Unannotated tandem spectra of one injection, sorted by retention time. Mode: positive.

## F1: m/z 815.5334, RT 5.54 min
TALL (above 25% of base peak) | 219.1730	757.5547
MEDIUM (5-25%) | 184.0714	233.1884	798.5447
SHORT (below 5%) | 185.0780	203.1416	362.1649	626.5206	632.4594	730.5392	756.4580	756.5370	756.5645	797.6116	797.6423	802.5181

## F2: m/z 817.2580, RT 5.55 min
TALL (above 25% of base peak) | 179.1054	184.0731	219.1741	730.5377	759.5557	800.5174	817.2568
MEDIUM (5-25%) | 59.0614	220.1777	470.2303	576.2791	582.3548	628.5152	632.3438	688.3955	744.4709	754.5117	757.5677	758.5611	759.5820	779.5170	780.5498	800.5651
SHORT (below 5%) | 234.1896	339.2890	688.4172	744.4274	782.5015

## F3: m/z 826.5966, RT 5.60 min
TALL (above 25% of base peak) | 184.0720	643.4690	808.5853
MEDIUM (5-25%) | 767.4631	768.5552

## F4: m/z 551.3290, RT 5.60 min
TALL (above 25% of base peak) | 439.2025	495.2670	551.3314
MEDIUM (5-25%) | 327.0787	383.1435
SHORT (below 5%) | 397.4268

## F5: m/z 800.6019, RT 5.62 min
TALL (above 25% of base peak) | 184.0721	219.1736
MEDIUM (5-25%) | 784.5232
SHORT (below 5%) | 203.1418	728.4622	756.5622	798.0192

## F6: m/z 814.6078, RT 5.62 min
TALL (above 25% of base peak) | 756.5557
MEDIUM (5-25%) | 184.0726	814.6058
SHORT (below 5%) | 631.4743

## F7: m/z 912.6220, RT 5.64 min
TALL (above 25% of base peak) | 854.5721	912.6137
MEDIUM (5-25%) | 184.0734	635.5418	781.5580
SHORT (below 5%) | 129.1025	570.5204	652.5433	756.5751	778.5303	780.5591	806.5058	814.5427	836.6005	836.6437	855.5786	894.5920	894.6469	895.5862

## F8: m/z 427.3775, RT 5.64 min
TALL (above 25% of base peak) | 185.1175	319.1967	427.3713
MEDIUM (5-25%) | 139.1086	297.2400	297.2561	315.2520	397.7394	410.3984
SHORT (below 5%) | 69.0692	95.0885	105.0292	121.0959	121.1021	167.1005	203.1222	203.1373	209.1916	301.2254	397.7549	409.3854	410.3284

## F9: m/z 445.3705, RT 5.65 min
TALL (above 25% of base peak) | 428.3779	445.3706
MEDIUM (5-25%) | 139.1106	185.1153	186.1199	289.2892	307.3049	427.3618
SHORT (below 5%) | 59.0647	71.0834	81.0669	135.1167	139.0753	140.1096	149.0950	165.0425	165.0875	273.2079	298.2474	305.2500	307.2900	315.2582	316.2474	319.2273	385.3540	403.3515	417.3543	417.3885

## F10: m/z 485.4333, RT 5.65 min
TALL (above 25% of base peak) | 59.0612	485.4362
MEDIUM (5-25%) | 427.3862	468.4477
SHORT (below 5%) | 73.9131

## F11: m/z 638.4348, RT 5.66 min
TALL (above 25% of base peak) | 621.3091
MEDIUM (5-25%) | 453.1219	509.1860	565.2447	638.4378
SHORT (below 5%) | 88.1126	215.1384	223.0511	271.2028	279.1120	335.1808

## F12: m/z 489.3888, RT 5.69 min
TALL (above 25% of base peak) | 429.3745	489.3908
MEDIUM (5-25%) | 131.0864	165.0909	177.0902	191.1437	303.2346	331.2560
SHORT (below 5%) | 137.0964	149.0914	175.1081	177.1237	177.1731	187.1382	219.1395	221.1635	229.1636	233.1474	261.2169	289.2168	317.2345	317.2601	317.2906	345.2748	359.2982	383.3446	383.3750	401.3780

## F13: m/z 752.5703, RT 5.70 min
TALL (above 25% of base peak) | 184.0724	703.5760	725.5520	752.5674
MEDIUM (5-25%) | 542.4934	619.4559	666.4838	725.5876	726.5557	743.4866
SHORT (below 5%) | 124.9974	146.9816	185.0786	186.0860	283.2579	524.3180	542.4682	543.5027	563.5090	569.4440	573.5125	596.4680	597.4681	693.4356	693.4570	693.4836	720.4785	735.5496

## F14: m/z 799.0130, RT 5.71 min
TALL (above 25% of base peak) | 184.0710	524.3381	722.5637
MEDIUM (5-25%) | 185.0776	339.2921	478.3345	524.2848	614.5258	778.5585

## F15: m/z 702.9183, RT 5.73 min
TALL (above 25% of base peak) | 184.0727
MEDIUM (5-25%) | 124.9998	685.5665	701.3314
SHORT (below 5%) | 86.0975	104.1077	166.0624	264.2691	502.4988	626.4930

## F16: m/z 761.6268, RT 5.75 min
TALL (above 25% of base peak) | 703.5768
MEDIUM (5-25%) | 184.0734	761.6282

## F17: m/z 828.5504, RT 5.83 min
TALL (above 25% of base peak) | 828.5565
MEDIUM (5-25%) | 645.4868	769.4801
SHORT (below 5%) | 146.9800	184.0735	623.5142	770.5632	810.5964

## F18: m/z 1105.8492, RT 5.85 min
TALL (above 25% of base peak) | 703.5646	703.5916	704.5814	725.5526	726.5619	804.5772	805.5580	1105.8519
MEDIUM (5-25%) | 184.0741	520.5101	542.4859	666.4810	705.5872	725.5991	726.5365	726.5886	727.5532	727.5956	728.5039	728.5477	782.5589	783.5765	783.6174	804.5396	1088.3859
SHORT (below 5%) | 746.5592	780.5781	832.5652

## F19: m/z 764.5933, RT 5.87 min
TALL (above 25% of base peak) | 184.0720	623.5023	706.5380
MEDIUM (5-25%) | 579.5328
SHORT (below 5%) | 301.1405	337.2732	725.5655	729.5795	751.5580

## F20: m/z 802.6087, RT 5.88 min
TALL (above 25% of base peak) | 744.5535
MEDIUM (5-25%) | 184.0723	219.1727	220.1762	619.4694	743.4573
SHORT (below 5%) | 782.5731	785.5281

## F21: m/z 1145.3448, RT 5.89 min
TALL (above 25% of base peak) | 729.5861	751.5674	752.5624	1145.3470
MEDIUM (5-25%) | 184.0712	568.4976	692.5033	693.5102	725.5484	725.5696	730.5851	752.5990	753.5587	753.5901	754.5466	755.5348	756.5433	778.4866	782.5530	804.5307	804.5643	805.5651	806.5560	828.5642	829.5687
SHORT (below 5%) | 731.6046	782.5950	783.5875

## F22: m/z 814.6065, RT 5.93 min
TALL (above 25% of base peak) | 184.0727	756.5545
MEDIUM (5-25%) | 754.5386	796.6136
SHORT (below 5%) | 631.5237	673.5212	729.4936	729.5963

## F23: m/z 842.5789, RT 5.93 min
TALL (above 25% of base peak) | 784.5764
MEDIUM (5-25%) | 184.0714	783.5724
SHORT (below 5%) | 185.0751	502.2932	751.5792	752.5701	753.5748	782.5825

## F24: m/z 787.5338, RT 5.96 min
TALL (above 25% of base peak) | 729.5889
MEDIUM (5-25%) | 184.0722
SHORT (below 5%) | 478.3332	646.4855	727.5764

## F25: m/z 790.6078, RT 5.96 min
TALL (above 25% of base peak) | 732.5556
MEDIUM (5-25%) | 184.0730	369.3526	790.6038
SHORT (below 5%) | 404.3886

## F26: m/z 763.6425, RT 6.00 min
TALL (above 25% of base peak) | 184.0723	578.5181	705.5845
MEDIUM (5-25%) | 577.5253	623.4959	763.6539
SHORT (below 5%) | 143.1563	185.0847	358.1689	469.2737	480.3623	577.5016	622.4954	707.5493

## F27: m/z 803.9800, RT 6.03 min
TALL (above 25% of base peak) | 184.0724	621.4877	745.4783	782.5721	783.5754
MEDIUM (5-25%) | 185.0772	413.2636	414.2714	599.5088	780.5425	784.5778
SHORT (below 5%) | 86.0973	146.9797	166.0627	219.1746	220.1815	301.1421	414.2972	489.2338	645.4905	717.5976	769.4972	779.4814	779.4972	784.6640	785.5629	802.0106	802.0925

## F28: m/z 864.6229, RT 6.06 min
TALL (above 25% of base peak) | 806.5713
MEDIUM (5-25%) | 184.0732	864.6260
SHORT (below 5%) | 540.5361	807.5709

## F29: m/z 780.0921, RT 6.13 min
TALL (above 25% of base peak) | 184.0729	597.4843	721.4795	758.5721	759.5722	760.5778
MEDIUM (5-25%) | 146.9815	185.0758	575.5059
SHORT (below 5%) | 761.5754

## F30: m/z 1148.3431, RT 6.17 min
TALL (above 25% of base peak) | 758.5677	780.5512
MEDIUM (5-25%) | 184.0723	721.4814	759.5751	781.5546	1148.3354
SHORT (below 5%) | 597.4711	597.4973	722.4806

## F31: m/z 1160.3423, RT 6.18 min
TALL (above 25% of base peak) | 758.5693	780.5532	781.5533	782.5694	804.5540	1160.3359
MEDIUM (5-25%) | 184.0722	597.4868	721.4797	759.5682	783.5701	805.5598
SHORT (below 5%) | 575.4967	597.5096	621.4872	722.4683	722.4907	745.4741	746.4697	778.0726	781.6055

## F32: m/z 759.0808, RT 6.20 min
TALL (above 25% of base peak) | 184.0721	185.0745
MEDIUM (5-25%) | 124.9995	757.1514
SHORT (below 5%) | 86.0973	166.0620	184.9616	496.3400	497.3420	576.5052	756.1504

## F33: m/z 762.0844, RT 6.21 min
TALL (above 25% of base peak) | 184.0723	185.0756	186.0765	577.5183
MEDIUM (5-25%) | 187.0801	758.5684	759.5726

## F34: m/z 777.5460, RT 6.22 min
TALL (above 25% of base peak) | 777.5471
MEDIUM (5-25%) | 184.0730	478.3284	502.3303	592.5403
SHORT (below 5%) | 185.0753	339.2847	443.2546	478.2808	479.3394	503.3389	575.5044	576.5244	578.5207	591.5246	594.5226	636.5228	649.4160	649.4446	649.9083	649.9326	664.2694	718.5193	737.4479	747.5925	758.5768	759.5633	759.6083

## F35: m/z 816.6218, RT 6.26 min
TALL (above 25% of base peak) | 758.5701
MEDIUM (5-25%) | 184.0720	808.5900
SHORT (below 5%) | 784.5903

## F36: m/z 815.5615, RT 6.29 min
TALL (above 25% of base peak) | 184.0729	759.5712	815.5581
MEDIUM (5-25%) | 630.5547	758.5694
SHORT (below 5%) | 185.0744	502.3230	504.3404	526.3310	601.5064	629.5515	632.5104	632.5301	755.4757	756.4853	806.5632	808.5745

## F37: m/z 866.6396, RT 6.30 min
TALL (above 25% of base peak) | 808.5857	866.6306
MEDIUM (5-25%) | 184.0731

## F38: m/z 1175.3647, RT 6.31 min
TALL (above 25% of base peak) | 758.5714	784.5776	785.5864	806.5686	807.5626	1175.3617
MEDIUM (5-25%) | 184.0732	747.5493	747.5806	758.6104	759.5433	759.5853	780.5566	781.5301	781.5786	782.5602	782.5886	786.5952	806.5305	807.6132	808.5720	808.5963	809.5936
SHORT (below 5%) | 746.5851	747.4922	760.5920	808.5327	808.6151

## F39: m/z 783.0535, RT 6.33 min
TALL (above 25% of base peak) | 184.0726
MEDIUM (5-25%) | 185.0756
SHORT (below 5%) | 124.9996	758.5433	758.5753	759.5615	760.5778	780.5525	780.5861	781.0914	783.0524

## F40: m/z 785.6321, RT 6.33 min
TALL (above 25% of base peak) | 184.0722	185.0746
MEDIUM (5-25%) | 124.9997	184.9616	783.0813
SHORT (below 5%) | 86.0975	184.8559	496.3387	497.3431	602.5231

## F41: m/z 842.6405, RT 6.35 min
TALL (above 25% of base peak) | 784.5856
MEDIUM (5-25%) | 184.0723	842.6392
SHORT (below 5%) | 785.5876

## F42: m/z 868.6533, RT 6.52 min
TALL (above 25% of base peak) | 810.6005
MEDIUM (5-25%) | 184.0730	868.6523
SHORT (below 5%) | 768.5919	811.6025

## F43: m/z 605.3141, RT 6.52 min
TALL (above 25% of base peak) | 575.3085	605.3167
MEDIUM (5-25%) | 117.0089
SHORT (below 5%) | 285.2368	286.2455	347.1711	347.1966	403.2406	441.2900	442.3149	459.3119	570.4526	570.4716	588.4848	603.3723

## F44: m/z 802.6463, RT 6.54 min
TALL (above 25% of base peak) | 744.5903
MEDIUM (5-25%) | 184.0722
SHORT (below 5%) | 185.0826	186.0742	219.1763	617.5480	633.5319	661.5557	743.4820	744.6447	744.7042	760.5603	760.5878	782.5497	783.5510	794.5818	794.6105

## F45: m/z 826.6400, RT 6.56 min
TALL (above 25% of base peak) | 768.5934	826.6453
MEDIUM (5-25%) | 184.0743	766.5899
SHORT (below 5%) | 185.0764	627.5276	685.5880	767.5238	769.5920	769.6270	808.5831

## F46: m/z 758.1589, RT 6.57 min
TALL (above 25% of base peak) | 184.0728
MEDIUM (5-25%) | 185.0759	740.6144
SHORT (below 5%) | 124.9997	756.2017

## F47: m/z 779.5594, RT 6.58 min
TALL (above 25% of base peak) | 779.5690
MEDIUM (5-25%) | 478.3294	504.3452	596.5363	720.5266
SHORT (below 5%) | 184.0725	419.2613	479.3335	505.3504	577.5198	578.5212	638.4342	638.5143	638.9396	651.4396	651.9403	666.2877	739.4536	740.4550	760.5814	761.5938	772.5076	777.0616

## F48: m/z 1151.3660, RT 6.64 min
TALL (above 25% of base peak) | 760.5864	761.5956	782.5704	783.5742	1151.3541
MEDIUM (5-25%) | 184.0728	599.5085	723.4886	784.5694	786.5964	787.5919	794.5842
SHORT (below 5%) | 146.9811	723.5380	724.4780	734.6069	755.5823	756.5961	762.5741	769.5750	770.5969	774.6141	781.5563	783.6467	794.6169	795.6096	811.5937	857.5553

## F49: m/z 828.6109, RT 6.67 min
TALL (above 25% of base peak) | 828.6107
MEDIUM (5-25%) | 184.0724	770.5986
SHORT (below 5%) | 769.5176

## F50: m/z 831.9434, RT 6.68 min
TALL (above 25% of base peak) | 649.5164	773.5067
MEDIUM (5-25%) | 184.0726	627.5313	810.6021	811.6047
SHORT (below 5%) | 146.9802	341.3030	489.2377	786.6005	787.5995	808.5825	812.6040	829.9246

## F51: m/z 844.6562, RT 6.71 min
TALL (above 25% of base peak) | 786.6006	844.6465
MEDIUM (5-25%) | 184.0726
SHORT (below 5%) | 787.6049

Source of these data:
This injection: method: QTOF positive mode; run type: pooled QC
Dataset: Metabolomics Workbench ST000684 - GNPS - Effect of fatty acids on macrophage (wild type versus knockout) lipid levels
